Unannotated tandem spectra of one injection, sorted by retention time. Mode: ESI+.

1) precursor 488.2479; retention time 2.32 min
70.032 40% / 86.029 11% / 86.066 16% / 104.024 24% / 115.059 11% / 116.044 15% / 120.054 60% / 126.030 9% / 127.061 19% / 129.077 20% / 130.024 22% / 143.058 12% / 143.094 11% / 147.053 70% / 155.059 24% / 171.056 19% / 181.078 14% / 183.129 57% / 184.132 10% / 201.087 30% / 211.126 23% / 212.126 8% / 217.116 57% / 218.119 10% / 226.103 7% / 227.087 9% / 229.084 24% / 244.114 100% / 245.115 39% / 260.146 22% / 263.126 18% / 341.173 78% / 342.176 45% / 343.175 11% / 357.204 31% / 488.249 28%

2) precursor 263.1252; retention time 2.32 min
70.032 7% / 84.050 4% / 103.026 13% / 116.044 21% / 120.055 100% / 121.057 7% / 146.073 14% / 192.083 5%

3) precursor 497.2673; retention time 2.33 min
70.032 37% / 84.049 7% / 86.029 16% / 86.066 13% / 110.043 7% / 115.060 22% / 116.044 9% / 120.054 9% / 127.061 64% / 129.077 30% / 141.078 7% / 143.059 17% / 143.095 8% / 153.079 7% / 155.059 99% / 156.061 14% / 169.077 7% / 169.113 9% / 171.055 31% / 181.077 7% / 183.130 14% / 187.088 11% / 189.067 11% / 212.122 26% / 213.070 18% / 226.104 9% / 226.139 11% / 227.123 7% / 230.098 100% / 231.100 15% / 244.149 9% / 268.121 8% / 269.147 13% / 286.130 7% / 382.201 11% / 497.269 7%

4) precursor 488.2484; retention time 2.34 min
70.031 41% / 86.029 10% / 86.065 18% / 104.024 33% / 115.060 13% / 116.044 13% / 120.054 57% / 126.029 10% / 127.061 23% / 129.077 21% / 130.025 22% / 143.058 11% / 143.094 10% / 147.053 81% / 155.059 21% / 171.055 21% / 181.077 18% / 183.129 78% / 184.133 11% / 201.087 33% / 211.127 29% / 212.126 8% / 217.117 51% / 218.120 9% / 227.087 8% / 229.084 29% / 244.114 100% / 245.115 37% / 260.146 26% / 263.126 13% / 341.172 70% / 342.175 53% / 343.177 13% / 357.205 38% / 358.207 9% / 488.248 30%

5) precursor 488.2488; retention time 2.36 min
70.032 50% / 86.029 10% / 86.065 21% / 104.024 45% / 115.060 10% / 116.043 8% / 120.055 52% / 126.030 8% / 127.061 20% / 129.077 18% / 130.025 34% / 143.057 9% / 143.094 8% / 147.053 95% / 155.059 21% / 171.055 18% / 181.077 22% / 183.130 100% / 184.133 13% / 201.087 39% / 211.127 38% / 212.125 8% / 217.117 39% / 218.120 7% / 227.086 7% / 229.085 32% / 244.114 82% / 245.115 30% / 260.147 36% / 294.169 10% / 341.173 61% / 342.175 61% / 343.176 13% / 357.205 45% / 358.207 11% / 488.249 37%

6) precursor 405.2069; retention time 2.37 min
70.032 10% / 84.013 4% / 84.050 23% / 86.029 8% / 86.065 7% / 96.999 4% / 98.955 6% / 110.043 8% / 115.059 9% / 116.044 4% / 120.054 22% / 127.061 7% / 129.077 100% / 130.080 9% / 136.037 98% / 137.040 6% / 139.062 6% / 143.058 7% / 143.093 4% / 155.059 7% / 157.076 4% / 169.111 4% / 171.056 13% / 175.098 4% / 181.079 4% / 189.068 4% / 195.095 4% / 212.997 5% / 222.107 8% / 223.092 4% / 230.122 6% / 240.118 16% / 244.113 4% / 258.130 6% / 323.188 5% / 405.207 4%

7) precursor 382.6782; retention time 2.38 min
70.031 23% / 84.013 10% / 84.049 9% / 102.026 9% / 110.043 7% / 120.054 14% / 127.061 9% / 129.077 23% / 130.025 28% / 130.061 9% / 139.063 6% / 147.053 15% / 147.089 25% / 155.060 13% / 167.060 44% / 178.030 16% / 183.129 15% / 185.073 14% / 195.058 32% / 196.042 31% / 211.127 6% / 213.070 14% / 217.116 30% / 226.139 14% / 227.098 7% / 229.139 14% / 244.151 100% / 245.114 9% / 245.153 13% / 255.096 9% / 259.060 11% / 264.120 9% / 272.122 44% / 286.162 14% / 315.167 25% / 375.173 15%

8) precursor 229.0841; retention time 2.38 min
70.032 5% / 84.013 2% / 125.045 47% / 126.048 3% / 130.040 3% / 143.049 6% / 153.079 10% / 156.058 2% / 158.074 13% / 168.060 5% / 181.077 100% / 182.068 6% / 182.077 8% / 183.073 2% / 211.069 2%

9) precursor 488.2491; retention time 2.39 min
70.032 39% / 84.049 6% / 86.029 8% / 86.065 21% / 104.024 50% / 115.060 9% / 120.055 35% / 126.029 6% / 127.061 15% / 129.077 12% / 130.025 32% / 143.059 8% / 143.094 6% / 147.053 88% / 148.056 6% / 155.059 18% / 171.055 17% / 181.077 20% / 183.130 100% / 184.133 13% / 201.087 39% / 211.127 39% / 212.128 8% / 217.116 29% / 229.084 35% / 244.114 64% / 245.115 21% / 260.147 36% / 261.150 7% / 294.169 8% / 341.173 39% / 342.175 54% / 343.176 13% / 357.205 42% / 358.207 12% / 488.249 32%

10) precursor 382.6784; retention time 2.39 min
70.032 18% / 84.014 9% / 84.050 9% / 102.026 11% / 115.012 6% / 120.055 10% / 129.077 20% / 130.025 13% / 130.061 10% / 139.063 6% / 147.053 8% / 147.090 26% / 155.059 7% / 167.060 52% / 168.063 5% / 178.030 18% / 181.078 5% / 183.129 7% / 185.073 15% / 195.058 34% / 196.042 32% / 213.070 12% / 217.117 33% / 218.119 6% / 226.139 16% / 229.139 7% / 244.151 100% / 245.113 8% / 245.154 13% / 255.097 6% / 259.061 13% / 264.121 10% / 272.123 22% / 286.162 5% / 315.167 12% / 375.174 9%

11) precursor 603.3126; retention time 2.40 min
70.032 5% / 127.061 3% / 129.077 2% / 130.025 3% / 136.051 9% / 147.053 15% / 155.059 3% / 169.113 14% / 171.056 3% / 197.110 18% / 198.112 2% / 226.102 2% / 227.087 5% / 233.113 6% / 244.114 100% / 245.117 13% / 261.110 6% / 342.172 2% / 360.183 5% / 407.186 10% / 408.189 2% / 457.239 2% / 504.242 6% / 603.313 22%

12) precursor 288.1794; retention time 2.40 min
70.031 18% / 72.047 38% / 84.013 6% / 84.049 22% / 86.030 6% / 86.066 36% / 91.024 6% / 98.031 6% / 98.068 13% / 110.044 25% / 115.062 4% / 116.044 7% / 118.061 5% / 120.054 29% / 128.045 4% / 129.043 4% / 129.077 100% / 130.040 9% / 130.061 7% / 130.080 7% / 132.018 5% / 132.078 7% / 143.058 12% / 143.095 5% / 144.058 5% / 156.057 5% / 157.073 5% / 158.077 5% / 168.059 4% / 170.076 9% / 171.053 5% / 174.066 5% / 180.061 5% / 185.085 4% / 215.120 7% / 254.147 4%

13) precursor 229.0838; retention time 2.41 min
70.032 4% / 103.026 2% / 125.045 44% / 126.049 2% / 130.039 4% / 143.049 6% / 146.036 2% / 153.080 10% / 154.043 2% / 156.057 3% / 158.074 13% / 168.059 5% / 181.077 100% / 182.066 11% / 183.072 24% / 184.074 3% / 211.069 3% / 229.082 2%

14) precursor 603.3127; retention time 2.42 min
70.032 5% / 127.061 2% / 130.025 3% / 136.051 9% / 147.053 16% / 155.059 2% / 169.113 13% / 171.056 2% / 197.110 18% / 198.113 3% / 227.086 5% / 233.113 7% / 244.114 100% / 245.117 14% / 261.110 6% / 342.172 2% / 360.183 4% / 407.186 10% / 408.190 2% / 504.242 6% / 603.313 22%

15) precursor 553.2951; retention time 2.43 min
70.032 29% / 86.029 15% / 86.066 11% / 110.044 21% / 115.060 15% / 116.044 14% / 127.061 50% / 129.077 20% / 143.058 13% / 155.059 75% / 156.061 8% / 169.112 12% / 171.055 41% / 173.071 21% / 183.129 23% / 189.067 28% / 211.091 8% / 211.127 9% / 212.122 10% / 227.097 14% / 244.114 9% / 244.151 18% / 268.116 23% / 268.152 10% / 272.148 12% / 286.128 100% / 287.130 16% / 325.140 9% / 339.193 11% / 343.152 17% / 367.190 9% / 383.185 100% / 384.188 23% / 440.209 20% / 442.223 20% / 553.297 33%

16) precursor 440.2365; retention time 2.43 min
70.032 33% / 86.029 13% / 86.066 15% / 110.043 8% / 115.059 14% / 116.043 15% / 120.055 7% / 127.061 65% / 129.077 21% / 136.051 19% / 141.078 7% / 143.058 12% / 143.094 9% / 155.059 100% / 156.059 12% / 169.076 8% / 169.112 13% / 171.056 22% / 173.071 44% / 175.098 9% / 183.129 17% / 213.106 8% / 217.102 7% / 226.103 13% / 233.114 7% / 235.103 8% / 240.155 11% / 244.151 8% / 250.140 6% / 268.152 13% / 270.131 23% / 279.122 51% / 280.124 7% / 297.180 10% / 325.177 16% / 328.183 9%

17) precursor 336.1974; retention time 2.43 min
70.032 15% / 84.049 27% / 86.029 24% / 86.065 32% / 110.043 8% / 120.054 23% / 127.061 10% / 128.082 6% / 129.077 100% / 130.081 7% / 132.076 5% / 136.052 6% / 141.079 14% / 143.058 21% / 143.095 8% / 152.048 7% / 155.059 9% / 156.054 7% / 166.065 5% / 169.075 6% / 169.113 7% / 171.055 29% / 175.098 5% / 189.104 7% / 200.121 12% / 209.112 6% / 214.101 7% / 226.103 5% / 226.139 10% / 242.098 17% / 245.077 6% / 257.147 7% / 263.125 24% / 280.154 7% / 314.173 5% / 317.209 15%

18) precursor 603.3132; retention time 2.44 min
70.032 5% / 130.025 3% / 136.051 9% / 147.053 17% / 169.112 14% / 197.110 19% / 198.112 3% / 227.087 5% / 233.113 7% / 244.114 100% / 245.117 14% / 261.109 6% / 342.172 2% / 360.183 4% / 407.186 9% / 408.189 2% / 504.242 6% / 603.313 22%

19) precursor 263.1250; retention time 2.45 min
70.032 11% / 86.030 3% / 93.040 3% / 103.026 13% / 116.044 15% / 120.054 100% / 121.058 7% / 160.090 4% / 170.048 6% / 170.075 4% / 187.104 4%

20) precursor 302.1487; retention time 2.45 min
70.032 75% / 72.048 21% / 84.013 30% / 84.049 6% / 86.065 9% / 98.032 11% / 101.042 5% / 110.044 5% / 112.049 10% / 115.060 12% / 119.023 6% / 120.054 7% / 126.029 7% / 129.076 9% / 130.025 61% / 136.051 95% / 137.051 13% / 141.114 4% / 143.094 6% / 144.058 5% / 147.053 41% / 148.053 5% / 155.059 6% / 159.070 10% / 169.113 94% / 170.114 6% / 197.110 100% / 198.112 13% / 215.099 6% / 227.087 44% / 233.113 81% / 234.115 10% / 236.122 7% / 244.114 56% / 245.116 6% / 261.109 26%

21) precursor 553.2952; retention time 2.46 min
70.032 29% / 86.029 14% / 86.065 11% / 115.060 12% / 120.054 9% / 127.061 57% / 129.077 18% / 143.058 13% / 155.059 100% / 156.062 11% / 169.113 31% / 171.056 52% / 173.071 15% / 183.129 28% / 189.068 45% / 197.110 18% / 198.069 13% / 212.121 13% / 226.139 15% / 244.115 11% / 244.150 23% / 254.135 16% / 268.117 28% / 268.152 10% / 272.148 42% / 286.128 79% / 287.131 12% / 329.173 16% / 339.194 34% / 343.152 28% / 367.189 26% / 383.185 44% / 384.188 11% / 442.225 64% / 443.226 12% / 553.295 41%

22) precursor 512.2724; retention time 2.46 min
70.032 24% / 86.029 17% / 86.065 15% / 115.060 16% / 120.055 16% / 127.061 47% / 128.045 9% / 129.077 23% / 143.058 15% / 143.095 11% / 155.059 100% / 156.058 10% / 159.054 11% / 159.091 12% / 169.113 22% / 171.056 33% / 173.071 9% / 183.129 23% / 187.089 34% / 189.068 15% / 197.110 16% / 226.103 10% / 226.138 23% / 230.097 32% / 244.114 31% / 244.151 11% / 254.135 27% / 268.152 9% / 272.147 30% / 284.112 8% / 301.176 8% / 325.176 9% / 329.172 37% / 414.228 12% / 442.723 17% / 512.280 15%

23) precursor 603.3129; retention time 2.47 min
70.031 8% / 86.029 2% / 115.059 3% / 127.061 4% / 129.077 4% / 130.025 3% / 136.051 10% / 143.058 3% / 147.053 18% / 155.059 6% / 169.112 15% / 171.056 6% / 189.067 3% / 197.110 19% / 198.111 3% / 226.102 3% / 227.086 6% / 233.112 8% / 244.114 100% / 245.117 14% / 261.109 7% / 342.172 2% / 360.183 4% / 407.186 9% / 504.242 5% / 603.312 19%

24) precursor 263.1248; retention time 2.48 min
68.016 2% / 70.032 9% / 86.029 3% / 93.040 2% / 103.026 11% / 116.043 17% / 120.054 100% / 121.058 7% / 160.090 6% / 170.047 7% / 170.075 4% / 187.103 4% / 215.101 3%

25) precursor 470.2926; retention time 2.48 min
70.031 27% / 84.050 6% / 86.029 9% / 86.065 18% / 110.044 5% / 115.059 7% / 116.044 5% / 120.054 7% / 127.061 17% / 129.077 21% / 130.025 18% / 141.079 5% / 143.057 10% / 143.094 6% / 147.053 51% / 155.059 23% / 169.077 6% / 169.112 19% / 171.055 15% / 183.130 100% / 184.133 14% / 189.068 20% / 197.110 8% / 211.127 63% / 212.129 11% / 226.102 8% / 226.139 6% / 244.151 5% / 254.137 5% / 260.147 26% / 286.127 9% / 312.172 5% / 357.204 40% / 358.208 10% / 453.288 9% / 470.294 17%

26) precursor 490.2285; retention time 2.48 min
70.032 41% / 84.050 6% / 86.029 16% / 86.065 12% / 110.044 6% / 115.060 9% / 116.044 5% / 120.054 39% / 126.029 6% / 127.061 100% / 128.064 10% / 129.077 19% / 143.058 20% / 143.094 8% / 147.053 25% / 155.059 65% / 156.061 7% / 171.055 34% / 183.129 7% / 189.068 9% / 217.116 37% / 223.092 6% / 226.103 7% / 227.085 7% / 228.083 5% / 244.114 73% / 245.114 29% / 268.116 9% / 325.141 7% / 336.146 24% / 337.147 5% / 341.172 58% / 342.175 13% / 433.203 13% / 488.247 7% / 490.228 7%

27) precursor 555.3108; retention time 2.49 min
70.032 38% / 86.029 25% / 86.065 18% / 115.060 22% / 116.045 13% / 120.055 29% / 127.061 61% / 129.077 37% / 143.058 28% / 143.094 15% / 155.059 100% / 169.113 34% / 171.056 73% / 173.071 14% / 183.129 26% / 189.068 46% / 197.110 25% / 212.085 15% / 212.121 14% / 217.101 28% / 226.103 14% / 226.139 15% / 231.082 13% / 242.100 15% / 244.114 24% / 254.136 14% / 268.116 28% / 272.148 37% / 286.128 54% / 339.194 25% / 343.152 19% / 367.188 19% / 442.224 43% / 443.227 15% / 553.297 27% / 555.310 30%

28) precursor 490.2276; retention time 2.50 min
70.032 46% / 84.050 6% / 86.029 16% / 86.065 14% / 110.044 5% / 115.060 8% / 120.054 40% / 126.030 6% / 127.061 100% / 128.064 8% / 129.077 21% / 130.025 7% / 141.042 6% / 143.058 17% / 143.094 7% / 147.053 21% / 155.059 62% / 156.061 7% / 171.055 34% / 183.129 8% / 187.088 5% / 189.068 10% / 195.095 6% / 216.107 6% / 217.117 39% / 223.093 6% / 227.084 6% / 244.114 74% / 245.112 26% / 268.116 8% / 336.146 23% / 337.149 6% / 341.172 51% / 342.176 10% / 433.202 11% / 488.246 5%

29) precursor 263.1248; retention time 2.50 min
70.032 10% / 86.029 3% / 103.026 12% / 116.044 19% / 120.054 100% / 121.057 6% / 160.090 5% / 170.047 6% / 170.076 4% / 187.104 4%

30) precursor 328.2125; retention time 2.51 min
70.032 33% / 72.048 5% / 84.050 3% / 86.066 6% / 98.031 4% / 110.044 5% / 116.044 6% / 120.054 3% / 127.062 2% / 129.077 3% / 136.052 6% / 169.112 9% / 183.129 13% / 197.110 3% / 229.138 100% / 230.142 9% / 268.152 2%

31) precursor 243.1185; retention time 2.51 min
70.032 9% / 84.013 87% / 84.049 11% / 86.065 97% / 96.981 12% / 97.011 10% / 98.067 6% / 103.024 5% / 105.042 10% / 110.042 6% / 115.029 5% / 120.055 21% / 123.000 23% / 125.015 5% / 132.077 22% / 133.041 5% / 133.062 5% / 139.034 12% / 144.077 5% / 149.019 5% / 156.062 5% / 166.047 16% / 167.032 12% / 169.054 5% / 181.057 8% / 182.064 37% / 183.070 5% / 184.059 17% / 185.053 8% / 192.027 5% / 195.073 4% / 197.108 11% / 199.073 18% / 209.057 12% / 227.069 100% / 228.072 8%

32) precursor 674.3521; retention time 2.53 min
70.032 3% / 143.094 2% / 147.053 11% / 171.092 2% / 227.087 4% / 233.113 13% / 234.116 2% / 244.114 100% / 245.117 13% / 261.110 8% / 268.152 5% / 407.186 5% / 504.242 19% / 505.245 6%

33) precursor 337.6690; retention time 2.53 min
70.031 21% / 72.048 15% / 84.013 4% / 115.060 4% / 129.077 2% / 130.025 25% / 136.051 17% / 143.094 64% / 144.097 5% / 147.053 51% / 148.056 3% / 171.092 10% / 198.107 2% / 227.087 20% / 228.091 2% / 233.113 43% / 234.116 7% / 244.114 100% / 245.117 11% / 261.109 14% / 268.152 2%

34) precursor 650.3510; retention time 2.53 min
70.032 14% / 86.029 9% / 115.060 7% / 116.044 8% / 120.054 6% / 127.061 35% / 129.077 11% / 143.057 7% / 155.059 55% / 156.061 6% / 171.056 24% / 173.071 14% / 181.078 5% / 183.130 21% / 187.088 8% / 189.067 11% / 211.126 5% / 213.106 7% / 226.103 12% / 242.099 6% / 244.114 15% / 260.110 5% / 268.116 20% / 268.152 14% / 286.128 69% / 287.130 10% / 325.141 19% / 365.210 12% / 383.185 100% / 384.188 21% / 440.208 58% / 441.212 14% / 535.285 9% / 553.295 6% / 563.280 13% / 650.351 91%

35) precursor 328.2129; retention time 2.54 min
70.032 45% / 71.035 3% / 72.048 8% / 84.049 4% / 86.029 3% / 86.065 9% / 98.031 2% / 110.043 5% / 115.059 2% / 116.044 8% / 120.055 6% / 127.060 3% / 129.076 6% / 136.051 9% / 139.099 4% / 143.094 2% / 154.100 3% / 154.137 3% / 155.058 3% / 164.071 10% / 167.097 3% / 169.112 23% / 173.072 2% / 183.093 2% / 183.129 21% / 195.094 3% / 197.110 6% / 211.127 3% / 215.122 14% / 229.139 100% / 230.142 7% / 268.154 3% / 328.211 3%

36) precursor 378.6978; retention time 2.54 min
70.032 33% / 84.050 29% / 86.065 13% / 110.043 83% / 116.044 19% / 120.055 25% / 127.061 40% / 129.077 76% / 139.063 9% / 155.059 53% / 166.040 38% / 166.064 9% / 173.071 27% / 176.097 9% / 178.115 7% / 183.129 33% / 184.088 10% / 209.074 19% / 211.126 8% / 217.117 8% / 221.124 8% / 223.139 17% / 224.158 13% / 226.103 18% / 234.108 23% / 235.105 13% / 244.114 12% / 251.136 41% / 252.152 9% / 263.125 100% / 264.129 15% / 268.152 7% / 336.157 8% / 339.193 12% / 351.241 7% / 364.166 8%

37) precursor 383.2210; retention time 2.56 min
70.032 22% / 86.066 11% / 116.044 15% / 120.055 2% / 127.061 92% / 128.065 6% / 129.077 2% / 143.095 3% / 155.059 100% / 156.062 8% / 169.113 7% / 171.092 3% / 173.071 18% / 183.130 28% / 184.133 3% / 211.126 4% / 215.122 78% / 216.125 5% / 226.139 3% / 240.155 4% / 254.135 2% / 255.119 3% / 268.152 5% / 272.147 19%

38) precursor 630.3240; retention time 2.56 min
70.032 7% / 86.066 4% / 120.055 6% / 127.061 4% / 129.077 8% / 147.053 17% / 155.059 6% / 169.113 12% / 171.056 6% / 183.130 12% / 197.110 22% / 199.090 5% / 211.127 14% / 215.122 5% / 217.102 33% / 227.087 6% / 240.119 7% / 244.114 100% / 245.117 15% / 292.190 6% / 294.169 8% / 310.202 8% / 312.181 23% / 313.183 5% / 318.155 17% / 369.184 8% / 383.257 5% / 387.196 7% / 391.191 10% / 393.243 6% / 411.253 28% / 412.258 7% / 528.302 6% / 627.370 21% / 628.373 8% / 630.324 25%

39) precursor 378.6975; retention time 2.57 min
70.032 34% / 84.050 33% / 86.065 17% / 110.044 72% / 111.047 7% / 116.044 22% / 120.054 34% / 127.061 72% / 129.077 67% / 139.063 7% / 152.048 12% / 155.059 91% / 166.040 30% / 166.064 13% / 173.071 22% / 176.097 9% / 178.113 7% / 183.130 24% / 184.090 8% / 209.075 15% / 211.125 9% / 217.115 7% / 223.139 18% / 224.158 12% / 226.102 14% / 234.108 27% / 235.105 16% / 240.155 8% / 244.115 13% / 251.136 35% / 252.151 7% / 263.125 100% / 264.128 12% / 268.151 7% / 336.160 8% / 339.192 13%

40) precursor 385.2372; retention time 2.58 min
70.032 21% / 86.065 9% / 116.044 3% / 127.061 54% / 128.064 4% / 143.094 4% / 155.059 51% / 156.062 4% / 169.112 9% / 171.092 4% / 183.130 2% / 215.122 100% / 216.125 12% / 226.139 3% / 254.135 2% / 255.120 3% / 272.147 21% / 273.150 3%

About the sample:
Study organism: Skin microbe isolates
Mass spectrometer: impact HD
Setting: human skin isolate
Medium: TSB
Material: culture extract of skin isolate
Extract: SPE HLB, 100% MeOH elution
Dataset: Human Skin Microbiome Isolates
Accession: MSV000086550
